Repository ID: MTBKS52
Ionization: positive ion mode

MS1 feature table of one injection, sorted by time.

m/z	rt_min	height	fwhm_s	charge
684.631	16.43	1.5e1	3	-
605.588	16.44	2.6e1	13	-
572.506	16.44	2.3e1	6	-
453.792	16.44	1.4e1	8	-
726.696	16.44	1.3e1	7	-
710.653	16.44	1.3e1	3	-
504.455	16.44	1.2e1	6	-
310.321	16.44	1.1e1	7	-
620.615	16.45	5.0e1	5	-
578.565	16.45	4.7e1	11	-
582.609	16.45	3.6e1	6	-
638.210	16.45	2.0e1	7	-
654.607	16.45	1.8e1	5	-
639.222	16.45	1.8e1	3	-
634.626	16.46	5.0e1	19	1
338.345	16.46	3.9e1	2	-
658.626	16.46	3.4e1	8	-
534.511	16.46	2.4e1	5	-
677.681	16.46	2.3e1	3	-
215.130	16.46	1.5e1	5	-
492.455	16.46	1.3e1	6	-
674.664	16.46	3.5e1	6	-
686.667	16.46	1.9e1	6	-
601.535	16.46	1.5e1	3	-
365.128	16.46	1.2e1	3	-
494.817	16.46	1.2e1	6	-
550.531	16.47	4.1e1	6	-
567.564	16.47	2.6e1	5	-
508.478	16.47	1.8e1	5	-
697.659	16.47	1.3e1	6	-
749.567	16.47	1.2e1	3	-
637.639	16.48	2.6e1	5	-
626.216	16.48	2.5e1	3	-
732.749	16.48	1.6e1	5	-
627.193	16.48	1.3e1	4	-
648.650	16.49	4.1e1	7	-
625.202	16.49	2.8e1	7	-
661.648	16.49	2.4e1	6	-
534.503	16.49	2.4e1	5	-
573.515	16.49	2.0e1	4	-
112.090	16.49	1.7e1	3	-
558.499	16.49	1.6e1	5	-
596.616	16.50	3.1e1	4	-
556.589	16.50	2.8e1	4	-
587.531	16.50	1.8e1	7	-
584.488	16.50	1.6e1	7	-
608.608	16.51	5.3e1	7	-
562.550	16.51	3.9e1	4	-
700.596	16.51	3.0e1	6	-
103.959	16.51	2.7e1	9	-
591.569	16.51	2.2e1	6	-
668.710	16.51	1.7e1	3	-
541.444	16.51	1.5e1	7	-
325.332	16.51	4.9e1	4	-
184.990	16.51	2.2e1	6	-
631.592	16.51	2.0e1	4	-
744.744	16.51	1.3e1	3	-
698.663	16.51	1.1e1	3	-
578.574	16.52	5.1e1	6	-
606.599	16.52	4.5e1	4	-
576.542	16.52	4.4e1	5	-
604.589	16.52	3.8e1	3	-
624.212	16.52	3.8e1	4	-
550.538	16.52	3.6e1	5	-
593.576	16.52	3.2e1	3	-
560.510	16.52	2.6e1	9	-
565.545	16.52	2.6e1	10	-
243.892	16.52	1.5e1	4	-
338.350	16.53	4.9e1	8	-
670.609	16.53	2.2e1	4	-
612.522	16.54	2.8e1	5	-
635.648	16.54	1.9e1	4	-
171.157	16.54	1.7e1	6	-
529.445	16.54	1.4e1	4	-
618.605	16.55	4.5e1	6	-
537.527	16.55	2.2e1	4	-
600.541	16.55	2.1e1	4	-
575.543	16.55	1.8e1	7	-
666.696	16.55	1.7e1	4	-
453.792	16.55	1.2e1	4	-
554.560	16.56	3.8e1	4	-
616.580	16.56	3.2e1	14	-
719.727	16.56	1.1e1	4	-
636.636	16.57	5.0e1	4	-
273.171	16.57	3.2e1	9	-
563.529	16.57	3.2e1	5	-
540.549	16.57	3.0e1	5	1
704.704	16.57	1.7e1	3	-
660.645	16.57	3.6e1	8	-
607.602	16.57	2.8e1	6	-
545.479	16.57	2.1e1	6	-
589.542	16.57	2.0e1	6	-
511.501	16.57	1.5e1	3	-
443.325	16.57	1.4e1	7	-
355.290	16.57	1.2e1	9	-
562.540	16.58	3.1e1	3	-
581.584	16.58	2.7e1	7	-
591.571	16.58	2.5e1	9	-
217.109	16.58	2.1e1	6	-
718.741	16.58	1.3e1	4	-
632.618	16.59	4.1e1	4	-
602.563	16.59	3.1e1	16	-
574.534	16.59	2.6e1	10	-
535.512	16.59	2.1e1	4	-
642.604	16.59	1.9e1	10	-
691.686	16.59	1.4e1	5	-
592.587	16.60	4.5e1	5	-
576.552	16.60	3.9e1	4	-
112.017	16.60	2.8e1	7	-
676.675	16.60	2.7e1	12	-
539.546	16.60	2.5e1	7	-
631.593	16.60	1.9e1	4	-
640.684	16.60	1.6e1	5	-
578.552	16.61	4.2e1	6	-
561.513	16.61	2.8e1	8	-
105.956	16.61	1.5e1	2	-
556.579	16.61	1.5e1	4	-
720.733	16.61	1.1e1	5	-
301.155	16.61	1.1e1	4	-
338.344	16.62	3.6e1	5	-
646.634	16.62	3.3e1	4	-
649.636	16.62	2.0e1	4	-
406.329	16.62	2.7e1	8	-
139.992	16.62	2.1e1	7	-
170.101	16.62	1.9e1	11	-
620.610	16.63	4.5e1	9	-
619.597	16.63	2.7e1	9	-
701.675	16.63	1.2e1	3	-
662.662	16.64	3.7e1	16	-
638.652	16.64	3.0e1	5	-
601.543	16.64	2.3e1	5	-
665.675	16.64	1.6e1	7	-
543.460	16.64	1.4e1	6	-
167.036	16.65	3.8e1	4	-
437.359	16.65	2.3e1	5	-
265.970	16.65	1.2e1	4	-
480.447	16.65	1.1e1	5	-
279.169	16.66	5.6e1	4	-
436.352	16.66	4.7e1	4	-
606.604	16.66	4.5e1	5	-
564.551	16.66	3.7e1	8	-
280.170	16.66	2.2e1	3	-
628.573	16.66	1.8e1	4	-
158.968	16.66	1.2e1	11	-
590.568	16.67	3.6e1	6	-
568.579	16.67	3.4e1	6	-
677.682	16.67	1.9e1	4	-
688.680	16.67	1.9e1	8	-
102.080	16.67	1.5e1	3	-
525.510	16.67	1.5e1	5	-
371.325	16.68	4.3e1	5	-
482.464	16.68	1.6e1	5	-
558.509	16.68	1.5e1	4	-
470.486	16.68	1.3e1	4	-
170.106	16.68	1.3e1	6	-
550.534	16.68	3.5e1	5	-
635.644	16.68	2.5e1	4	-
560.527	16.69	2.0e1	3	-
129.992	16.69	1.6e1	6	-
570.463	16.69	1.6e1	4	-
339.348	16.69	1.3e1	9	-
536.520	16.70	3.0e1	5	-
648.639	16.71	4.4e1	5	-
563.539	16.71	3.0e1	7	-
102.131	16.72	4.4e1	12	-
618.602	16.72	4.3e1	11	-
660.649	16.72	3.4e1	5	-
567.566	16.72	3.3e1	10	-
662.657	16.72	3.0e1	5	-
512.532	16.72	2.2e1	7	-
217.105	16.72	2.0e1	7	-
600.554	16.72	1.9e1	4	-
610.622	16.73	3.7e1	9	-
625.653	16.73	1.4e1	5	-
528.553	16.73	1.1e1	5	-
592.580	16.73	4.6e1	12	-
215.129	16.73	2.0e1	9	-
226.956	16.73	1.3e1	7	-
611.203	16.73	1.2e1	4	-
622.635	16.74	5.0e1	8	-
634.626	16.74	4.8e1	5	-
582.599	16.74	3.9e1	6	-
182.193	16.74	3.4e1	9	-
562.526	16.74	3.1e1	9	-
524.522	16.74	3.1e1	5	-
579.571	16.74	2.4e1	4	-
575.533	16.74	2.4e1	6	-
596.609	16.75	3.9e1	12	-
588.538	16.75	3.2e1	10	-
621.611	16.75	2.9e1	5	-
522.498	16.75	2.1e1	6	-
599.519	16.75	1.7e1	7	-
507.472	16.75	1.7e1	6	-
505.435	16.75	1.4e1	4	-
338.348	16.76	3.8e1	9	-
674.643	16.76	3.1e1	5	-
581.573	16.76	2.3e1	2	-
675.627	16.76	1.6e1	3	-
503.415	16.76	1.3e1	4	-
393.307	16.77	5.5e1	3	-
552.553	16.77	4.3e1	12	-
623.624	16.77	3.2e1	11	-
583.605	16.77	1.9e1	5	-
103.960	16.77	1.9e1	10	-
663.656	16.77	1.8e1	5	-
519.475	16.77	1.7e1	3	-
542.559	16.77	1.5e1	7	-
570.471	16.77	1.5e1	6	-
465.418	16.77	1.2e1	4	-
144.988	16.78	6.2e1	9	-
608.603	16.78	4.7e1	3	-
508.500	16.78	2.4e1	3	-
617.588	16.78	2.2e1	5	-
672.628	16.78	1.8e1	4	-
545.478	16.78	1.8e1	8	-
683.609	16.78	1.3e1	7	-
105.956	16.78	1.2e1	7	-
578.570	16.79	4.5e1	4	-
636.639	16.79	3.4e1	5	-
582.590	16.79	3.8e1	4	-
688.684	16.79	2.9e1	4	-
690.702	16.79	2.2e1	4	-
546.507	16.79	2.0e1	4	-
556.581	16.79	1.7e1	3	-
399.315	16.79	1.4e1	3	-
273.175	16.80	3.5e1	6	-
670.640	16.80	2.7e1	5	-
509.444	16.80	1.2e1	4	-
136.025	16.81	2.7e1	6	-
406.341	16.81	2.2e1	10	-
718.706	16.81	1.5e1	7	-
698.645	16.81	1.3e1	4	-
569.565	16.81	1.3e1	4	-
359.257	16.81	1.2e1	6	-
537.171	16.82	5.7e1	6	1
393.303	16.82	4.9e1	10	-
662.665	16.82	4.3e1	6	1
648.642	16.82	3.2e1	6	-
537.520	16.82	2.6e1	6	-
582.598	16.83	3.8e1	8	-
579.576	16.83	2.9e1	5	-
520.481	16.83	2.2e1	3	-
522.506	16.83	2.2e1	7	-
600.543	16.83	2.2e1	4	-
171.150	16.83	1.3e1	4	-
570.465	16.83	1.2e1	4	-
265.974	16.83	1.2e1	11	-
515.431	16.83	1.1e1	5	-
644.619	16.84	3.2e1	8	-
616.588	16.84	3.1e1	5	-
547.498	16.84	2.4e1	13	-
641.600	16.84	1.5e1	4	-
443.327	16.84	1.3e1	5	-
664.660	16.84	3.4e1	5	-
593.598	16.84	1.9e1	3	-
585.513	16.84	1.8e1	3	-
581.606	16.84	1.8e1	4	-
523.498	16.84	1.8e1	15	-
157.087	16.84	1.3e1	4	-
550.171	16.84	1.2e1	6	-
580.582	16.85	5.5e1	11	-
182.195	16.85	4.0e1	7	-
550.539	16.85	3.8e1	3	-
562.538	16.85	3.1e1	3	-
628.585	16.85	2.5e1	4	-
559.495	16.85	1.8e1	6	-
654.599	16.85	1.3e1	3	-
657.571	16.85	1.3e1	4	-
549.518	16.86	2.5e1	4	-
603.565	16.86	2.0e1	3	-
479.433	16.86	1.4e1	5	-
265.964	16.86	1.2e1	6	-
635.634	16.87	3.3e1	8	-
642.595	16.87	2.8e1	2	-
605.572	16.87	2.5e1	6	-
112.087	16.88	2.3e1	4	-
539.539	16.88	1.9e1	8	-
608.619	16.89	5.1e1	6	-
576.555	16.89	5.0e1	7	-
662.652	16.89	3.4e1	2	-
692.699	16.89	2.7e1	3	-
518.467	16.89	1.9e1	7	-
158.965	16.89	1.4e1	3	-
492.444	16.90	2.0e1	5	-
215.128	16.90	1.6e1	5	-
586.511	16.90	1.6e1	5	-
436.351	16.90	1.3e1	4	-
544.483	16.90	1.3e1	4	-
632.615	16.90	5.1e1	7	-
566.564	16.90	4.9e1	16	-
557.489	16.90	1.5e1	5	-
501.412	16.90	1.2e1	5	-
606.597	16.91	5.3e1	10	-
660.634	16.91	3.2e1	9	-
526.541	16.91	2.7e1	5	-
664.671	16.91	2.7e1	5	-
562.547	16.91	2.6e1	4	-
534.497	16.91	2.2e1	8	-
643.559	16.91	1.6e1	6	-
506.480	16.91	1.6e1	4	-
622.623	16.92	5.0e1	7	1
273.174	16.92	3.4e1	5	-
554.569	16.92	2.9e1	7	-
520.481	16.92	2.4e1	4	-
535.497	16.92	1.8e1	3	-
597.630	16.92	1.7e1	3	-
516.441	16.92	1.1e1	7	-
646.622	16.93	3.8e1	5	-
576.546	16.93	3.6e1	7	-
112.091	16.93	2.3e1	9	-
136.026	16.93	2.2e1	9	-
551.529	16.93	2.2e1	6	-
570.595	16.93	2.0e1	4	-
495.481	16.93	1.5e1	4	-
636.650	16.94	3.9e1	6	-
688.669	16.94	3.7e1	4	-
644.609	16.94	3.0e1	7	-
392.297	16.94	2.1e1	5	-
607.602	16.94	2.0e1	4	-
508.478	16.94	1.8e1	5	-
103.956	16.94	1.5e1	3	-
481.450	16.94	1.2e1	9	-
582.605	16.95	5.0e1	6	-
596.606	16.95	4.2e1	4	-
592.588	16.95	4.1e1	5	-
568.587	16.95	4.0e1	7	-
538.539	16.95	3.7e1	2	-
630.587	16.95	2.8e1	5	-
498.511	16.95	1.2e1	4	-
610.636	16.95	3.4e1	6	-
129.991	16.96	1.2e1	3	-
696.654	16.96	1.1e1	4	-
103.960	16.97	2.3e1	5	-
702.691	16.97	1.8e1	4	-
702.216	16.98	2.9e1	3	-
573.521	16.98	2.0e1	8	-
697.659	16.99	6.4e1	4	-
342.053	16.99	6.0e1	3	-
392.319	16.99	5.8e1	3	-
341.905	16.99	5.6e1	3	-
211.173	16.99	5.2e1	3	-
408.323	16.99	5.2e1	4	-
384.353	16.99	2.9e1	4	-
637.639	16.99	2.4e1	8	-
628.577	16.99	1.9e1	5	-
585.499	16.99	1.2e1	4	-
649.659	17.00	6.0e1	3	-
193.165	17.00	5.6e1	4	-
254.253	17.00	4.5e1	5	-
175.150	17.00	4.2e1	4	-
390.307	17.00	3.4e1	4	-
336.326	17.00	3.2e1	4	-
268.268	17.00	2.9e1	5	-
579.560	17.00	2.7e1	5	-
242.215	17.00	2.6e1	3	-
574.520	17.00	1.8e1	4	-
296.303	17.00	1.8e1	3	-
376.327	17.01	5.4e1	3	-
282.287	17.01	3.4e1	5	-
366.335	17.01	2.1e1	4	-
171.160	17.01	1.6e1	5	-
410.332	17.01	1.5e1	4	-
105.955	17.01	1.2e1	5	-
221.180	17.01	3.5e1	4	-
584.489	17.02	1.4e1	4	-
610.624	17.03	3.7e1	3	-
662.674	17.03	2.9e1	4	-
536.517	17.05	3.9e1	4	-
136.025	17.05	2.8e1	6	-
672.653	17.05	2.3e1	8	-
654.590	17.05	1.3e1	4	-
594.598	17.06	5.8e1	3	1
663.659	17.06	2.8e1	5	-
656.618	17.06	2.5e1	3	-
520.497	17.06	2.4e1	5	-
559.492	17.06	2.2e1	8	-
523.510	17.06	1.9e1	3	-
681.727	17.06	1.2e1	3	-
566.574	17.06	5.5e1	6	-
582.598	17.06	4.7e1	7	-
605.574	17.06	3.3e1	6	-
661.644	17.06	2.7e1	5	-
584.610	17.06	2.1e1	7	-
746.745	17.06	1.3e1	4	-
578.567	17.07	5.7e1	5	-
690.695	17.07	3.5e1	3	-
577.549	17.07	3.4e1	8	-
217.106	17.07	3.2e1	4	-
514.536	17.07	1.4e1	6	-
502.436	17.07	1.3e1	4	-
489.409	17.07	1.1e1	7	-
590.567	17.08	4.7e1	7	-
568.580	17.08	4.5e1	10	-
574.528	17.08	4.3e1	6	-
593.585	17.08	3.7e1	6	-
686.661	17.08	3.6e1	11	-
522.496	17.08	3.4e1	4	-
581.595	17.08	2.9e1	4	-
553.545	17.08	2.9e1	6	-
651.668	17.08	2.6e1	6	-
